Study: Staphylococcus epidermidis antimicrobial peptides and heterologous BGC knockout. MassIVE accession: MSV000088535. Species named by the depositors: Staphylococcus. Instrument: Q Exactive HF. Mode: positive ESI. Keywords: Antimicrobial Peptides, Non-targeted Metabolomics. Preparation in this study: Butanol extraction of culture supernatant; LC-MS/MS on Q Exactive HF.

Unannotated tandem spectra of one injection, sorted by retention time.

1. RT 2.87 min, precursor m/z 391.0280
| m/z | rel_int |
| :--- | :--- |
| 162.0371 | 28 |
| 178.0320 | 40 |
| 179.0399 | 100 |
| 186.0372 | 24 |
| 203.0636 | 12 |
| 204.0478 | 11 |
| 213.0481 | 9 |
| 234.0139 | 17 |
| 277.0193 | 8 |
| 300.9964 | 15 |
| 312.9962 | 60 |
| 331.0071 | 9 |
| 345.0282 | 8 |
| 391.0277 | 70 |

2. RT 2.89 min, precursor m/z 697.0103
| m/z | rel_int |
| :--- | :--- |
| 58.0251 | 4 |
| 63.9907 | 4 |
| 70.0657 | 6 |
| 127.1002 | 4 |
| 131.0932 | 4 |
| 189.0935 | 5 |
| 219.0058 | 15 |
| 332.9896 | 4 |
| 349.0009 | 7 |
| 350.9519 | 8 |
| 350.9980 | 100 |
| 368.9641 | 12 |
| 682.9957 | 5 |

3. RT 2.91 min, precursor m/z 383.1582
| m/z | rel_int |
| :--- | :--- |
| 113.0212 | 20 |
| 169.0765 | 7 |
| 217.7515 | 16 |
| 248.1994 | 5 |
| 251.1169 | 7 |
| 254.0923 | 6 |
| 271.0602 | 5 |
| 284.0912 | 6 |
| 293.1260 | 100 |
| 341.9816 | 5 |
| 355.9597 | 14 |
| 359.9927 | 23 |
| 367.0752 | 6 |
| 383.1583 | 51 |

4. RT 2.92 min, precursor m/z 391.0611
| m/z | rel_int |
| :--- | :--- |
| 146.0608 | 9 |
| 178.0316 | 14 |
| 179.0397 | 24 |
| 217.9791 | 19 |
| 257.0063 | 9 |
| 258.0133 | 34 |
| 259.0202 | 10 |
| 283.0201 | 23 |
| 295.0206 | 32 |
| 303.3263 | 8 |
| 312.9952 | 13 |
| 313.0323 | 17 |
| 345.0277 | 100 |
| 363.0371 | 19 |

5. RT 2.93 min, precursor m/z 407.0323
| m/z | rel_int |
| :--- | :--- |
| 218.1950 | 7 |
| 218.2195 | 8 |
| 260.0743 | 5 |
| 303.3246 | 4 |
| 324.9797 | 8 |
| 342.9475 | 3 |
| 342.9899 | 100 |
| 350.9983 | 8 |
| 352.9861 | 6 |
| 357.0045 | 4 |
| 361.0003 | 82 |
| 366.0058 | 24 |

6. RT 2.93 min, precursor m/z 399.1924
| m/z | rel_int |
| :--- | :--- |
| 50.9716 | 2 |
| 136.0614 | 7 |
| 255.1127 | 11 |
| 267.0680 | 3 |
| 303.3213 | 4 |
| 311.1031 | 4 |
| 325.1573 | 3 |
| 381.1831 | 6 |
| 395.8454 | 3 |
| 399.1910 | 100 |

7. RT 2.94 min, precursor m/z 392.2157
| m/z | rel_int |
| :--- | :--- |
| 95.9833 | 4 |
| 136.0624 | 5 |
| 336.7252 | 3 |
| 345.0287 | 4 |
| 346.0310 | 13 |
| 350.9974 | 33 |
| 392.2135 | 100 |

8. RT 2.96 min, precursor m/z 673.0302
| m/z | rel_int |
| :--- | :--- |
| 102.8919 | 5 |
| 148.9958 | 6 |
| 186.9699 | 5 |
| 219.1094 | 20 |
| 233.1301 | 5 |
| 274.0401 | 6 |
| 303.3336 | 9 |
| 327.0180 | 11 |
| 345.0285 | 100 |
| 363.0386 | 17 |
| 384.0874 | 6 |
| 558.8595 | 6 |

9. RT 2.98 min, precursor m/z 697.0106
| m/z | rel_int |
| :--- | :--- |
| 89.0601 | 4 |
| 89.8944 | 4 |
| 169.0676 | 4 |
| 219.1002 | 11 |
| 303.3270 | 6 |
| 349.0022 | 9 |
| 350.9530 | 7 |
| 350.9984 | 100 |
| 368.9634 | 15 |
| 386.9298 | 6 |
| 461.8321 | 4 |
| 617.1047 | 4 |
| 618.0687 | 4 |
| 624.6595 | 4 |

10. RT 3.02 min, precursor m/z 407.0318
| m/z | rel_int |
| :--- | :--- |
| 150.0227 | 3 |
| 217.7921 | 3 |
| 217.8178 | 5 |
| 231.9713 | 3 |
| 260.0739 | 4 |
| 303.3275 | 2 |
| 324.9792 | 8 |
| 342.9410 | 3 |
| 342.9898 | 100 |
| 343.0384 | 3 |
| 352.9861 | 5 |
| 361.0002 | 78 |
| 364.9872 | 4 |
| 366.0052 | 21 |

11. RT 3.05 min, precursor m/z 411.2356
| m/z | rel_int |
| :--- | :--- |
| 50.0363 | 3 |
| 133.9355 | 4 |
| 219.1232 | 11 |
| 266.1287 | 5 |
| 297.9957 | 4 |
| 343.9971 | 17 |
| 346.9863 | 6 |
| 351.2152 | 25 |
| 364.9965 | 14 |
| 411.2351 | 100 |

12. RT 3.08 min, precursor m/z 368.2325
| m/z | rel_int |
| :--- | :--- |
| 118.0657 | 2 |
| 136.0620 | 3 |
| 144.0806 | 6 |
| 146.0601 | 25 |
| 159.0804 | 2 |
| 181.1699 | 100 |
| 188.0705 | 22 |
| 201.1272 | 4 |
| 204.1749 | 3 |
| 216.9995 | 4 |
| 234.1353 | 3 |
| 239.1746 | 5 |
| 344.9899 | 10 |
| 363.0009 | 22 |

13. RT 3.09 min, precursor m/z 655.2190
| m/z | rel_int |
| :--- | :--- |
| 151.0755 | 9 |
| 201.0547 | 13 |
| 219.1041 | 24 |
| 229.0539 | 11 |
| 245.0471 | 42 |
| 257.0835 | 13 |
| 267.0673 | 100 |
| 271.0643 | 8 |
| 285.0781 | 53 |
| 308.0919 | 8 |
| 323.0901 | 11 |
| 342.9888 | 10 |
| 349.1466 | 42 |
| 367.1570 | 24 |

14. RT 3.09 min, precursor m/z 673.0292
| m/z | rel_int |
| :--- | :--- |
| 176.0529 | 4 |
| 272.9194 | 3 |
| 303.3379 | 11 |
| 309.0079 | 6 |
| 316.0187 | 4 |
| 327.0166 | 17 |
| 345.0282 | 100 |
| 363.0371 | 25 |
| 368.0430 | 8 |

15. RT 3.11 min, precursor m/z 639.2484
| m/z | rel_int |
| :--- | :--- |
| 70.0658 | 11 |
| 86.0970 | 8 |
| 229.0747 | 15 |
| 247.0858 | 8 |
| 251.0953 | 13 |
| 269.1067 | 31 |
| 287.1167 | 7 |
| 303.3154 | 8 |
| 303.3508 | 7 |
| 333.1738 | 23 |
| 350.9981 | 6 |
| 351.1851 | 35 |
| 369.1947 | 100 |
| 387.2042 | 30 |

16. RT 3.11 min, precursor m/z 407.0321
| m/z | rel_int |
| :--- | :--- |
| 287.1483 | 2 |
| 324.9821 | 6 |
| 342.9399 | 3 |
| 342.9898 | 100 |
| 350.9988 | 3 |
| 352.9832 | 3 |
| 361.0002 | 73 |
| 364.9876 | 2 |
| 366.0062 | 25 |

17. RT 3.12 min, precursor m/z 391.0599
| m/z | rel_int |
| :--- | :--- |
| 77.0942 | 3 |
| 164.8568 | 3 |
| 178.0325 | 8 |
| 179.0403 | 17 |
| 196.1875 | 3 |
| 227.1629 | 4 |
| 258.0145 | 4 |
| 295.0237 | 4 |
| 303.3267 | 4 |
| 309.0083 | 5 |
| 312.9973 | 7 |
| 327.0180 | 11 |
| 345.0280 | 100 |
| 363.0384 | 26 |

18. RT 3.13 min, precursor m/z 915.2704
| m/z | rel_int |
| :--- | :--- |
| 125.0562 | 4 |
| 129.9058 | 4 |
| 303.3328 | 10 |
| 350.9975 | 100 |
| 363.7649 | 5 |
| 376.2150 | 4 |
| 487.0859 | 16 |
| 527.1197 | 30 |
| 591.1793 | 7 |
| 603.0406 | 42 |
| 609.1930 | 17 |
| 680.3634 | 5 |

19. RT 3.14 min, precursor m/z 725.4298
| m/z | rel_int |
| :--- | :--- |
| 217.0061 | 15 |
| 217.0316 | 5 |
| 303.3300 | 8 |
| 350.9985 | 6 |
| 368.9612 | 4 |
| 395.0222 | 3 |
| 466.5495 | 3 |
| 471.8672 | 3 |
| 563.3761 | 10 |
| 725.4296 | 100 |

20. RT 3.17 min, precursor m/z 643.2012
| m/z | rel_int |
| :--- | :--- |
| 121.0649 | 5 |
| 170.1027 | 4 |
| 177.0540 | 7 |
| 185.8284 | 4 |
| 201.0552 | 6 |
| 303.3312 | 9 |
| 325.1093 | 4 |
| 349.0021 | 20 |
| 350.9525 | 6 |
| 350.9978 | 100 |
| 525.1229 | 5 |
| 527.1171 | 21 |
| 589.1676 | 4 |
| 607.1826 | 9 |

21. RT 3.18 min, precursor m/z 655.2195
| m/z | rel_int |
| :--- | :--- |
| 227.0368 | 5 |
| 229.0515 | 14 |
| 245.0468 | 56 |
| 255.0675 | 5 |
| 257.0834 | 10 |
| 267.0675 | 100 |
| 271.0616 | 5 |
| 285.0783 | 41 |
| 308.0948 | 5 |
| 331.1358 | 6 |
| 342.9908 | 9 |
| 349.1452 | 41 |
| 360.9987 | 11 |
| 367.1561 | 24 |

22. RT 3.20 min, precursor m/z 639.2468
| m/z | rel_int |
| :--- | :--- |
| 70.0658 | 3 |
| 211.0646 | 3 |
| 229.0746 | 19 |
| 241.1109 | 5 |
| 247.0854 | 7 |
| 251.0938 | 5 |
| 269.1059 | 33 |
| 287.1177 | 7 |
| 303.3360 | 3 |
| 333.1729 | 20 |
| 351.1842 | 30 |
| 369.1946 | 100 |
| 387.2042 | 21 |
| 410.2231 | 4 |

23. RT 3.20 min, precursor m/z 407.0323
| m/z | rel_int |
| :--- | :--- |
| 231.9727 | 3 |
| 264.0826 | 2 |
| 303.3087 | 3 |
| 303.3443 | 4 |
| 324.9780 | 7 |
| 342.9412 | 3 |
| 342.9897 | 100 |
| 352.9818 | 2 |
| 357.0062 | 2 |
| 361.0002 | 74 |
| 361.0512 | 3 |
| 364.9869 | 3 |
| 366.0058 | 26 |

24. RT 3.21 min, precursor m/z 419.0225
| m/z | rel_int |
| :--- | :--- |
| 148.0216 | 74 |
| 164.0165 | 48 |
| 172.0215 | 46 |
| 187.0324 | 12 |
| 188.0401 | 14 |
| 189.0478 | 48 |
| 190.0321 | 27 |
| 199.0326 | 11 |
| 219.9978 | 33 |
| 235.0095 | 11 |
| 263.0040 | 15 |
| 286.9808 | 39 |
| 298.9808 | 100 |
| 419.0181 | 28 |

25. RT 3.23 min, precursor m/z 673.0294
| m/z | rel_int |
| :--- | :--- |
| 98.9756 | 2 |
| 309.0060 | 5 |
| 327.0171 | 11 |
| 345.0280 | 100 |
| 363.0385 | 22 |
| 368.0458 | 2 |
| 369.0259 | 2 |

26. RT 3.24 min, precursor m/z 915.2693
| m/z | rel_int |
| :--- | :--- |
| 303.3145 | 7 |
| 303.3562 | 4 |
| 350.0017 | 4 |
| 350.9980 | 100 |
| 351.0473 | 3 |
| 487.0872 | 18 |
| 505.1015 | 3 |
| 527.1192 | 32 |
| 591.1807 | 5 |
| 603.0401 | 40 |
| 609.1953 | 10 |
| 627.2089 | 6 |
| 683.5301 | 3 |
| 858.5373 | 3 |

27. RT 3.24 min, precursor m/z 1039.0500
| m/z | rel_int |
| :--- | :--- |
| 107.0625 | 4 |
| 154.9116 | 4 |
| 219.1018 | 12 |
| 303.3344 | 5 |
| 309.0064 | 5 |
| 327.0153 | 12 |
| 345.0284 | 100 |
| 347.0254 | 4 |
| 363.0378 | 29 |
| 369.0282 | 5 |

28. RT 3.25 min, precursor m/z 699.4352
| m/z | rel_int |
| :--- | :--- |
| 70.0656 | 2 |
| 229.0748 | 14 |
| 241.1104 | 4 |
| 247.0862 | 6 |
| 251.0955 | 4 |
| 269.1059 | 22 |
| 287.1163 | 3 |
| 303.3230 | 3 |
| 333.1737 | 15 |
| 350.9978 | 11 |
| 351.1837 | 23 |
| 352.9943 | 2 |
| 369.1946 | 100 |
| 387.2056 | 19 |

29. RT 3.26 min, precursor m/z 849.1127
| m/z | rel_int |
| :--- | :--- |
| 66.9760 | 4 |
| 217.1183 | 24 |
| 303.3210 | 7 |
| 309.0097 | 4 |
| 327.0173 | 11 |
| 345.0280 | 100 |
| 363.0377 | 27 |
| 481.2150 | 4 |
| 579.0643 | 29 |

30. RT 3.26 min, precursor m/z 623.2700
| m/z | rel_int |
| :--- | :--- |
| 151.1069 | 7 |
| 199.8130 | 8 |
| 213.0965 | 17 |
| 219.1041 | 31 |
| 231.1087 | 17 |
| 243.1445 | 29 |
| 253.1279 | 52 |
| 262.8401 | 8 |
| 271.1396 | 24 |
| 317.1985 | 12 |
| 335.2061 | 88 |
| 353.2171 | 100 |
| 371.2290 | 30 |

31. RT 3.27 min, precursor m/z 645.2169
| m/z | rel_int |
| :--- | :--- |
| 255.0651 | 13 |
| 287.0365 | 3 |
| 303.3066 | 3 |
| 332.9894 | 2 |
| 350.9978 | 100 |
| 351.0483 | 3 |
| 487.0854 | 5 |
| 527.1188 | 22 |
| 591.1815 | 3 |
| 609.1947 | 6 |
| 627.2011 | 3 |

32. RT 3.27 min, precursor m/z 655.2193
| m/z | rel_int |
| :--- | :--- |
| 227.0381 | 8 |
| 229.0530 | 15 |
| 245.0469 | 48 |
| 257.0822 | 7 |
| 267.0678 | 100 |
| 271.0608 | 6 |
| 285.0787 | 43 |
| 303.3265 | 6 |
| 308.0961 | 7 |
| 342.9890 | 11 |
| 343.9911 | 6 |
| 349.1462 | 44 |
| 360.9971 | 15 |
| 367.1567 | 26 |

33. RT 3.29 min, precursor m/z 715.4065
| m/z | rel_int |
| :--- | :--- |
| 217.2040 | 14 |
| 227.0372 | 6 |
| 229.0528 | 15 |
| 243.0321 | 4 |
| 245.0469 | 50 |
| 257.0831 | 5 |
| 267.0676 | 100 |
| 275.0574 | 5 |
| 283.0620 | 6 |
| 285.0780 | 52 |
| 308.0953 | 5 |
| 349.1460 | 38 |
| 367.1565 | 31 |
| 385.1712 | 14 |

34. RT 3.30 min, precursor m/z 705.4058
| m/z | rel_int |
| :--- | :--- |
| 51.0458 | 5 |
| 134.0400 | 7 |
| 171.9677 | 6 |
| 218.8122 | 15 |
| 275.0754 | 12 |
| 293.0860 | 11 |
| 357.1544 | 13 |
| 375.1641 | 14 |
| 375.2117 | 100 |
| 400.8608 | 7 |

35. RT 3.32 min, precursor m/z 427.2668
| m/z | rel_int |
| :--- | :--- |
| 208.2067 | 16 |
| 217.8374 | 21 |
| 217.8631 | 13 |
| 233.9192 | 7 |
| 255.1131 | 6 |
| 297.1592 | 10 |
| 303.3098 | 7 |
| 303.3422 | 9 |
| 367.1695 | 8 |
| 427.2677 | 100 |

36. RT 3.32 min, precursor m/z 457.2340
| m/z | rel_int |
| :--- | :--- |
| 61.8882 | 5 |
| 219.0930 | 21 |
| 231.2926 | 5 |
| 265.0178 | 8 |
| 300.9964 | 77 |
| 301.1196 | 12 |
| 303.3306 | 8 |
| 327.1700 | 8 |
| 331.9351 | 6 |
| 343.1279 | 13 |
| 344.1670 | 6 |
| 439.2195 | 6 |
| 457.2344 | 100 |

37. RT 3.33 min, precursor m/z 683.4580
| m/z | rel_int |
| :--- | :--- |
| 112.0380 | 4 |
| 213.0969 | 7 |
| 231.1080 | 14 |
| 241.0914 | 5 |
| 243.1441 | 18 |
| 253.1276 | 36 |
| 258.2177 | 4 |
| 271.1384 | 13 |
| 303.3333 | 11 |
| 317.1974 | 16 |
| 335.2062 | 66 |
| 353.2176 | 100 |
| 371.2272 | 39 |

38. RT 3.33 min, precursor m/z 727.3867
| m/z | rel_int |
| :--- | :--- |
| 216.8944 | 11 |
| 216.9202 | 35 |
| 275.0362 | 10 |
| 303.3354 | 8 |
| 315.0676 | 12 |
| 317.2080 | 17 |
| 353.2324 | 10 |
| 375.2109 | 100 |
| 379.1402 | 10 |
| 397.1466 | 35 |
| 415.1558 | 14 |
| 491.1841 | 8 |
| 565.2564 | 8 |
| 591.2761 | 7 |

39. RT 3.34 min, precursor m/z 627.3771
| m/z | rel_int |
| :--- | :--- |
| 52.9983 | 6 |
| 146.8998 | 6 |
| 185.0491 | 10 |
| 229.0753 | 11 |
| 269.1054 | 23 |
| 303.3271 | 9 |
| 315.1494 | 7 |
| 333.1732 | 18 |
| 350.9987 | 21 |
| 351.1843 | 25 |
| 357.0376 | 5 |
| 369.1948 | 100 |
| 387.2041 | 28 |
| 464.1225 | 5 |

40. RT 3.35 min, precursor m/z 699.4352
| m/z | rel_int |
| :--- | :--- |
| 229.0745 | 13 |
| 241.1109 | 4 |
| 247.0847 | 5 |
| 251.0957 | 4 |
| 259.1216 | 2 |
| 269.1057 | 22 |
| 287.1172 | 4 |
| 333.1735 | 15 |
| 351.1839 | 20 |
| 369.1946 | 100 |
| 387.2052 | 21 |
| 410.2206 | 3 |

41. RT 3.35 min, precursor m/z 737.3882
| m/z | rel_int |
| :--- | :--- |
| 59.0501 | 12 |
| 219.0876 | 21 |
| 267.0299 | 28 |
| 289.0493 | 100 |
| 353.2311 | 29 |
| 389.1381 | 23 |
| 407.1477 | 14 |

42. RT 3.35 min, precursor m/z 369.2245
| m/z | rel_int |
| :--- | :--- |
| 213.0808 | 7 |
| 229.0748 | 32 |
| 231.0904 | 5 |
| 239.0946 | 4 |
| 241.1103 | 9 |
| 247.0846 | 12 |
| 251.0952 | 9 |
| 259.1207 | 7 |
| 269.1059 | 49 |
| 287.1166 | 11 |
| 327.0758 | 7 |
| 333.1735 | 34 |
| 351.1833 | 40 |
| 369.2236 | 100 |

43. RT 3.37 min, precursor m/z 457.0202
| m/z | rel_int |
| :--- | :--- |
| 139.9291 | 5 |
| 151.8765 | 6 |
| 158.1177 | 5 |
| 216.9686 | 19 |
| 216.9952 | 21 |
| 300.9960 | 100 |
| 302.2307 | 6 |
| 303.3139 | 9 |
| 303.3476 | 6 |
| 332.0138 | 6 |

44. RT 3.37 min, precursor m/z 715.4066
| m/z | rel_int |
| :--- | :--- |
| 229.0523 | 12 |
| 241.0517 | 3 |
| 245.0470 | 30 |
| 255.0677 | 3 |
| 257.0831 | 7 |
| 265.0514 | 3 |
| 267.0676 | 100 |
| 271.0627 | 4 |
| 275.0571 | 3 |
| 285.0782 | 44 |
| 308.0940 | 5 |
| 349.1459 | 29 |
| 367.1566 | 23 |
| 385.1653 | 9 |

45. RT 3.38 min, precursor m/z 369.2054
| m/z | rel_int |
| :--- | :--- |
| 56.9655 | 9 |
| 213.0800 | 16 |
| 229.0748 | 46 |
| 239.0954 | 10 |
| 241.1106 | 23 |
| 247.0847 | 19 |
| 251.0953 | 22 |
| 255.0899 | 10 |
| 259.1209 | 12 |
| 269.1059 | 100 |
| 287.1175 | 18 |
| 327.0763 | 10 |
| 333.1738 | 64 |
| 351.1826 | 74 |

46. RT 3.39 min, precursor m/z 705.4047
| m/z | rel_int |
| :--- | :--- |
| 217.1873 | 3 |
| 253.0554 | 8 |
| 257.0644 | 4 |
| 275.0761 | 13 |
| 279.0709 | 9 |
| 293.0859 | 10 |
| 339.1422 | 8 |
| 357.1539 | 12 |
| 375.1632 | 22 |
| 375.2113 | 100 |
| 411.1648 | 4 |
| 429.1747 | 6 |
| 433.1862 | 5 |
| 451.1957 | 5 |

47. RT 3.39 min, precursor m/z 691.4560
| m/z | rel_int |
| :--- | :--- |
| 57.0342 | 6 |
| 57.0866 | 2 |
| 89.0602 | 4 |
| 133.0862 | 3 |
| 199.2223 | 2 |
| 217.9827 | 14 |
| 303.3262 | 4 |
| 335.2188 | 5 |
| 353.1794 | 5 |
| 353.2295 | 100 |
| 354.2358 | 3 |
| 361.2148 | 17 |
| 568.5707 | 2 |
| 596.5972 | 2 |

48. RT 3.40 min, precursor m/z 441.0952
| m/z | rel_int |
| :--- | :--- |
| 68.8857 | 3 |
| 74.0773 | 4 |
| 217.8109 | 13 |
| 217.8365 | 7 |
| 303.3273 | 7 |
| 339.0272 | 41 |
| 423.2313 | 4 |
| 441.0960 | 100 |

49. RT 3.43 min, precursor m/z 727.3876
| m/z | rel_int |
| :--- | :--- |
| 275.0352 | 11 |
| 279.0555 | 8 |
| 303.3250 | 14 |
| 315.0678 | 11 |
| 317.2076 | 13 |
| 335.2159 | 7 |
| 353.2293 | 7 |
| 375.2119 | 100 |
| 379.1386 | 8 |
| 397.1469 | 40 |
| 415.1569 | 21 |
| 455.1555 | 8 |
| 551.2458 | 9 |
| 591.2756 | 10 |

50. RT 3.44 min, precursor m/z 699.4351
| m/z | rel_int |
| :--- | :--- |
| 211.0641 | 2 |
| 229.0747 | 24 |
| 247.0854 | 8 |
| 269.1062 | 6 |
| 333.1736 | 12 |
| 351.1840 | 14 |
| 369.1947 | 100 |
| 387.2051 | 5 |
| 410.2194 | 2 |

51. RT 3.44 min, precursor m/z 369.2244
| m/z | rel_int |
| :--- | :--- |
| 199.0640 | 4 |
| 211.0638 | 7 |
| 217.0740 | 5 |
| 220.1331 | 5 |
| 221.1368 | 4 |
| 229.0746 | 100 |
| 243.0907 | 4 |
| 247.0851 | 39 |
| 257.0694 | 4 |
| 258.0771 | 7 |
| 269.1060 | 12 |
| 327.0781 | 7 |
| 333.1730 | 46 |
| 351.1827 | 45 |

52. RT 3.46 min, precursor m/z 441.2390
| m/z | rel_int |
| :--- | :--- |
| 219.0930 | 14 |
| 254.2174 | 5 |
| 261.2182 | 4 |
| 284.0538 | 4 |
| 297.1607 | 10 |
| 303.3135 | 4 |
| 353.1483 | 4 |
| 363.8229 | 5 |
| 398.4799 | 4 |
| 399.7881 | 6 |
| 422.9156 | 4 |
| 441.2386 | 100 |

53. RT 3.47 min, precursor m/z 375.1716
| m/z | rel_int |
| :--- | :--- |
| 174.0672 | 4 |
| 188.1436 | 2 |
| 219.0284 | 3 |
| 219.0526 | 4 |
| 223.0497 | 2 |
| 229.0546 | 4 |
| 235.0451 | 3 |
| 241.0545 | 3 |
| 253.0552 | 11 |
| 267.0709 | 3 |
| 311.1058 | 6 |
| 339.1017 | 9 |
| 357.1111 | 7 |
| 375.1699 | 100 |

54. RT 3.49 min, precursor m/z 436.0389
| m/z | rel_int |
| :--- | :--- |
| 162.0370 | 28 |
| 163.0406 | 33 |
| 178.0323 | 53 |
| 179.0352 | 59 |
| 187.0408 | 36 |
| 203.0612 | 22 |
| 205.0510 | 23 |
| 214.0516 | 20 |
| 217.0432 | 21 |
| 217.0697 | 20 |
| 303.9963 | 25 |
| 314.9930 | 35 |
| 315.9963 | 100 |
| 436.0395 | 79 |

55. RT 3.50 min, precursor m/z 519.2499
| m/z | rel_int |
| :--- | :--- |
| 55.0769 | 5 |
| 73.0330 | 4 |
| 171.0573 | 6 |
| 218.9058 | 20 |
| 273.1678 | 7 |
| 287.1485 | 6 |
| 303.3382 | 5 |
| 331.2077 | 6 |
| 361.1464 | 5 |
| 389.1853 | 15 |
| 447.2934 | 40 |
| 501.2391 | 6 |
| 519.2479 | 100 |

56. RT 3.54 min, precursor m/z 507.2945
| m/z | rel_int |
| :--- | :--- |
| 64.8860 | 25 |
| 137.0593 | 32 |
| 138.1305 | 22 |
| 142.9956 | 24 |
| 203.0523 | 33 |
| 273.7293 | 23 |
| 303.3233 | 35 |
| 327.2296 | 59 |
| 329.2442 | 100 |
| 345.2418 | 25 |

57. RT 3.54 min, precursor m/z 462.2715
| m/z | rel_int |
| :--- | :--- |
| 71.0862 | 3 |
| 136.0619 | 100 |
| 193.1224 | 17 |
| 303.3468 | 2 |
| 462.2733 | 15 |

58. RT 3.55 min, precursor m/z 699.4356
| m/z | rel_int |
| :--- | :--- |
| 63.9110 | 4 |
| 174.9870 | 4 |
| 219.1059 | 9 |
| 239.0965 | 6 |
| 241.1111 | 6 |
| 255.0912 | 8 |
| 257.1055 | 7 |
| 269.1048 | 29 |
| 291.1095 | 4 |
| 351.1848 | 20 |
| 369.1947 | 100 |
| 387.2047 | 39 |
| 410.2203 | 5 |

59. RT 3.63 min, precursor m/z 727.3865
| m/z | rel_int |
| :--- | :--- |
| 132.0045 | 5 |
| 235.1299 | 10 |
| 301.0529 | 5 |
| 303.3238 | 10 |
| 315.0680 | 25 |
| 325.7143 | 4 |
| 335.2197 | 5 |
| 353.2303 | 19 |
| 375.2115 | 100 |
| 397.1455 | 11 |
| 415.1581 | 17 |
| 491.1853 | 15 |
| 509.1969 | 11 |
| 591.2764 | 10 |

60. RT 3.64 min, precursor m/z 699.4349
| m/z | rel_int |
| :--- | :--- |
| 239.0956 | 2 |
| 241.1111 | 6 |
| 251.0950 | 5 |
| 255.0907 | 7 |
| 257.1069 | 3 |
| 259.1218 | 4 |
| 269.1057 | 26 |
| 273.1011 | 2 |
| 287.1161 | 3 |
| 333.1739 | 8 |
| 351.1839 | 18 |
| 369.1946 | 100 |
| 387.2049 | 38 |
| 410.2217 | 4 |

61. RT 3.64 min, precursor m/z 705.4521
| m/z | rel_int |
| :--- | :--- |
| 257.0640 | 6 |
| 275.0759 | 15 |
| 293.0851 | 14 |
| 303.3163 | 2 |
| 353.2302 | 6 |
| 357.1524 | 3 |
| 357.2004 | 2 |
| 375.1629 | 20 |
| 375.2113 | 100 |
| 415.1736 | 3 |
| 433.1842 | 8 |
| 451.1961 | 6 |
| 469.2060 | 5 |
| 551.2803 | 3 |

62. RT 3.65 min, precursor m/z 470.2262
| m/z | rel_int |
| :--- | :--- |
| 89.8698 | 6 |
| 127.9894 | 5 |
| 137.8712 | 6 |
| 156.0578 | 6 |
| 157.1255 | 6 |
| 183.8746 | 6 |
| 219.0782 | 17 |
| 224.0886 | 25 |
| 303.3268 | 7 |
| 350.7691 | 7 |
| 357.1389 | 6 |
| 371.1571 | 100 |
| 438.0821 | 6 |
| 470.2269 | 63 |

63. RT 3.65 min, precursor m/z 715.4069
| m/z | rel_int |
| :--- | :--- |
| 218.1786 | 9 |
| 229.0519 | 19 |
| 237.0569 | 5 |
| 245.0470 | 8 |
| 255.0681 | 8 |
| 257.0833 | 21 |
| 265.0529 | 4 |
| 267.0676 | 100 |
| 275.0570 | 5 |
| 283.0633 | 5 |
| 285.0782 | 48 |
| 349.1452 | 21 |
| 367.1568 | 31 |
| 385.1668 | 52 |

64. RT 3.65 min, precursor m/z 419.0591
| m/z | rel_int |
| :--- | :--- |
| 164.0164 | 20 |
| 165.0234 | 6 |
| 178.0319 | 15 |
| 179.0401 | 15 |
| 190.0687 | 6 |
| 206.0634 | 21 |
| 207.0710 | 53 |
| 214.0679 | 6 |
| 262.0457 | 6 |
| 312.9961 | 7 |
| 329.0270 | 5 |
| 341.0278 | 24 |
| 359.0378 | 5 |
| 419.0592 | 100 |

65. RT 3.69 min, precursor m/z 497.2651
| m/z | rel_int |
| :--- | :--- |
| 171.0421 | 6 |
| 171.0559 | 33 |
| 218.8252 | 20 |
| 281.0922 | 6 |
| 299.1024 | 22 |
| 301.1186 | 29 |
| 367.2046 | 5 |
| 428.8358 | 5 |
| 454.1306 | 5 |
| 497.2650 | 100 |

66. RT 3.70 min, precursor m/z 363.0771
| m/z | rel_int |
| :--- | :--- |
| 107.0605 | 3 |
| 136.0616 | 3 |
| 145.0757 | 2 |
| 236.1185 | 7 |
| 241.0056 | 4 |
| 251.1284 | 6 |
| 252.1371 | 3 |
| 256.0163 | 14 |
| 263.1288 | 20 |
| 284.0949 | 4 |
| 299.1074 | 3 |
| 303.3185 | 2 |
| 319.2187 | 2 |
| 363.0764 | 100 |

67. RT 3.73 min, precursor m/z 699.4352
| m/z | rel_int |
| :--- | :--- |
| 229.0742 | 12 |
| 241.1102 | 6 |
| 247.0851 | 4 |
| 251.0943 | 4 |
| 255.0889 | 5 |
| 257.1058 | 5 |
| 269.1059 | 18 |
| 303.3090 | 6 |
| 303.3452 | 6 |
| 333.1730 | 9 |
| 351.1819 | 22 |
| 369.1946 | 100 |
| 387.2054 | 46 |
| 410.2213 | 8 |

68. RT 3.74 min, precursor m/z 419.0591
| m/z | rel_int |
| :--- | :--- |
| 165.0244 | 5 |
| 178.0319 | 19 |
| 190.0684 | 14 |
| 206.0633 | 43 |
| 207.0711 | 100 |
| 214.0683 | 11 |
| 231.0948 | 6 |
| 232.0787 | 7 |
| 241.0787 | 5 |
| 262.0451 | 9 |
| 329.0278 | 11 |
| 341.0275 | 40 |
| 359.0382 | 10 |
| 419.0590 | 90 |

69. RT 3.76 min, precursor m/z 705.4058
| m/z | rel_int |
| :--- | :--- |
| 253.0555 | 5 |
| 257.0639 | 6 |
| 275.0749 | 13 |
| 293.0870 | 12 |
| 303.3149 | 4 |
| 353.2281 | 10 |
| 357.1510 | 3 |
| 357.1964 | 4 |
| 375.1625 | 16 |
| 375.2112 | 100 |
| 429.1749 | 3 |
| 433.1841 | 8 |
| 451.1955 | 5 |
| 469.2049 | 3 |

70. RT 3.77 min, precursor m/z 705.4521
| m/z | rel_int |
| :--- | :--- |
| 257.0638 | 6 |
| 275.0761 | 16 |
| 293.0865 | 14 |
| 303.3378 | 6 |
| 353.2289 | 7 |
| 357.1541 | 3 |
| 375.1634 | 14 |
| 375.2113 | 100 |
| 411.1639 | 4 |
| 415.1762 | 3 |
| 429.1754 | 3 |
| 433.1819 | 7 |
| 451.1948 | 6 |
| 469.2078 | 3 |

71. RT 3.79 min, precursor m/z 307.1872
| m/z | rel_int |
| :--- | :--- |
| 78.0470 | 6 |
| 84.1072 | 4 |
| 106.0415 | 13 |
| 131.0478 | 4 |
| 132.0573 | 40 |
| 136.0392 | 24 |
| 152.9201 | 4 |
| 165.0661 | 11 |
| 193.1219 | 8 |
| 219.0806 | 15 |
| 219.1030 | 7 |
| 276.9949 | 9 |
| 303.3476 | 5 |
| 307.1882 | 100 |

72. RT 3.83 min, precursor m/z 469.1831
| m/z | rel_int |
| :--- | :--- |
| 133.0648 | 100 |
| 136.0391 | 4 |
| 150.0234 | 14 |
| 158.9768 | 9 |
| 176.9432 | 16 |
| 196.0162 | 17 |
| 239.0222 | 9 |
| 241.0057 | 10 |
| 267.9489 | 9 |
| 291.9920 | 5 |
| 303.3365 | 6 |
| 319.1151 | 24 |
| 426.9561 | 19 |
| 469.1817 | 93 |

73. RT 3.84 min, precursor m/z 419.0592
| m/z | rel_int |
| :--- | :--- |
| 57.0705 | 46 |
| 148.0216 | 34 |
| 164.0163 | 21 |
| 165.0243 | 100 |
| 172.0215 | 11 |
| 189.0481 | 10 |
| 190.0322 | 11 |
| 217.9687 | 5 |
| 219.9984 | 8 |
| 286.9803 | 15 |
| 298.9807 | 50 |
| 316.9905 | 9 |
| 335.0019 | 9 |
| 419.0595 | 61 |

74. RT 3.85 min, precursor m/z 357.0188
| m/z | rel_int |
| :--- | :--- |
| 83.0102 | 21 |
| 131.0477 | 21 |
| 151.9450 | 45 |
| 209.2004 | 63 |
| 218.2213 | 100 |
| 228.0621 | 24 |
| 243.0020 | 34 |
| 243.1835 | 65 |
| 261.1093 | 28 |
| 311.2534 | 36 |
| 357.0183 | 31 |

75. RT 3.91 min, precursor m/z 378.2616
| m/z | rel_int |
| :--- | :--- |
| 86.0968 | 2 |
| 261.2414 | 5 |
| 303.3384 | 7 |
| 310.1035 | 3 |
| 337.1981 | 3 |
| 355.2055 | 7 |
| 363.1098 | 23 |
| 378.2614 | 100 |

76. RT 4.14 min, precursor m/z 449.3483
| m/z | rel_int |
| :--- | :--- |
| 57.0705 | 12 |
| 74.0970 | 96 |
| 209.1283 | 3 |
| 292.2015 | 4 |
| 293.1855 | 5 |
| 302.1861 | 9 |
| 376.2590 | 100 |

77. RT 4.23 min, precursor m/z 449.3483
| m/z | rel_int |
| :--- | :--- |
| 57.0705 | 12 |
| 74.0970 | 96 |
| 209.1285 | 3 |
| 292.2015 | 4 |
| 293.1855 | 5 |
| 302.1860 | 9 |
| 376.2589 | 100 |

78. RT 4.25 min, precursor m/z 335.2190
| m/z | rel_int |
| :--- | :--- |
| 62.0515 | 1 |
| 105.0339 | 2 |
| 187.0876 | 3 |
| 194.1153 | 2 |
| 217.0741 | 12 |
| 221.2095 | 3 |
| 234.2204 | 2 |
| 235.0698 | 2 |
| 235.2253 | 3 |
| 268.0700 | 2 |
| 303.3161 | 2 |
| 317.2098 | 4 |
| 335.2192 | 100 |

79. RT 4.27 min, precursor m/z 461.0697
| m/z | rel_int |
| :--- | :--- |
| 57.0705 | 13 |
| 162.0371 | 37 |
| 176.0527 | 13 |
| 178.0321 | 100 |
| 186.0367 | 22 |
| 203.0635 | 19 |
| 204.0479 | 16 |
| 213.0479 | 14 |
| 234.0137 | 17 |
| 298.9812 | 13 |
| 300.9949 | 16 |
| 312.9965 | 79 |
| 373.0176 | 15 |
| 461.0694 | 92 |

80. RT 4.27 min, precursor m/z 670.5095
| m/z | rel_int |
| :--- | :--- |
| 57.0705 | 11 |
| 59.0498 | 9 |
| 74.0970 | 100 |
| 89.0606 | 3 |
| 117.0921 | 3 |
| 157.0082 | 3 |
| 198.9240 | 3 |
| 219.0820 | 10 |
| 282.1956 | 3 |
| 351.0721 | 3 |
| 447.9681 | 3 |
| 648.5110 | 4 |
| 670.5118 | 6 |

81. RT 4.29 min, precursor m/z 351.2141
| m/z | rel_int |
| :--- | :--- |
| 133.8730 | 3 |
| 137.0259 | 3 |
| 216.9213 | 22 |
| 221.1145 | 3 |
| 237.2334 | 4 |
| 259.0836 | 4 |
| 281.1431 | 5 |
| 303.3199 | 5 |
| 333.1725 | 5 |
| 351.2169 | 100 |

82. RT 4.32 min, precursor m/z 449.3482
| m/z | rel_int |
| :--- | :--- |
| 57.0706 | 11 |
| 74.0970 | 89 |
| 209.1283 | 2 |
| 292.2019 | 3 |
| 293.1857 | 5 |
| 302.1859 | 8 |
| 376.2591 | 100 |
| 449.3484 | 2 |

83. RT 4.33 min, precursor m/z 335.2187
| m/z | rel_int |
| :--- | :--- |
| 86.9777 | 2 |
| 105.0338 | 3 |
| 187.0867 | 11 |
| 217.1353 | 11 |
| 217.1609 | 4 |
| 234.0214 | 3 |
| 235.2243 | 7 |
| 303.3402 | 3 |
| 335.2189 | 100 |

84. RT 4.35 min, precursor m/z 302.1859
| m/z | rel_int |
| :--- | :--- |
| 57.0706 | 85 |
| 69.0704 | 3 |
| 135.0563 | 4 |
| 183.2366 | 3 |
| 200.1068 | 7 |
| 216.9345 | 28 |
| 218.1288 | 10 |
| 219.1125 | 19 |
| 228.1759 | 4 |
| 256.1702 | 20 |
| 260.1524 | 18 |
| 275.1753 | 100 |
| 302.1859 | 65 |

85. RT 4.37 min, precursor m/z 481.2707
| m/z | rel_int |
| :--- | :--- |
| 171.0561 | 100 |
| 299.1055 | 68 |
| 301.1191 | 93 |
| 303.3124 | 78 |
| 303.3461 | 42 |
| 463.2584 | 48 |

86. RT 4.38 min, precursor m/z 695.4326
| m/z | rel_int |
| :--- | :--- |
| 61.0259 | 5 |
| 141.0485 | 5 |
| 217.0576 | 5 |
| 255.8149 | 6 |
| 303.3323 | 9 |
| 379.6955 | 6 |
| 517.6754 | 5 |
| 695.4332 | 100 |

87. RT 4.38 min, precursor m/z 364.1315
| m/z | rel_int |
| :--- | :--- |
| 52.0301 | 7 |
| 76.0074 | 8 |
| 118.1249 | 7 |
| 132.1697 | 7 |
| 170.8059 | 7 |
| 219.0699 | 25 |
| 219.0926 | 13 |
| 246.1235 | 7 |
| 303.3374 | 11 |
| 346.1207 | 100 |
| 358.2535 | 9 |
| 364.1285 | 45 |

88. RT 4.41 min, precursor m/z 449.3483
| m/z | rel_int |
| :--- | :--- |
| 57.0705 | 11 |
| 74.0970 | 96 |
| 209.1283 | 3 |
| 292.2015 | 4 |
| 293.1857 | 5 |
| 302.1861 | 8 |
| 376.2590 | 100 |
| 449.3480 | 2 |

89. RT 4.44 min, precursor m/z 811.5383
| m/z | rel_int |
| :--- | :--- |
| 60.9165 | 5 |
| 86.8800 | 6 |
| 653.0974 | 6 |
| 666.7503 | 7 |
| 782.9770 | 6 |
| 811.5387 | 100 |

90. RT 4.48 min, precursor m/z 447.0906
| m/z | rel_int |
| :--- | :--- |
| 178.0319 | 16 |
| 190.0688 | 10 |
| 206.0636 | 35 |
| 207.0713 | 88 |
| 214.0689 | 8 |
| 218.2054 | 14 |
| 232.0784 | 4 |
| 259.0898 | 4 |
| 260.2371 | 8 |
| 262.0454 | 7 |
| 329.0271 | 5 |
| 341.0279 | 29 |
| 359.0385 | 12 |
| 447.0910 | 100 |

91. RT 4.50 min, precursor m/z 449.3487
| m/z | rel_int |
| :--- | :--- |
| 57.0706 | 12 |
| 74.0970 | 91 |
| 207.0717 | 2 |
| 209.1288 | 2 |
| 292.2010 | 4 |
| 293.1855 | 4 |
| 302.1864 | 8 |
| 376.2593 | 100 |
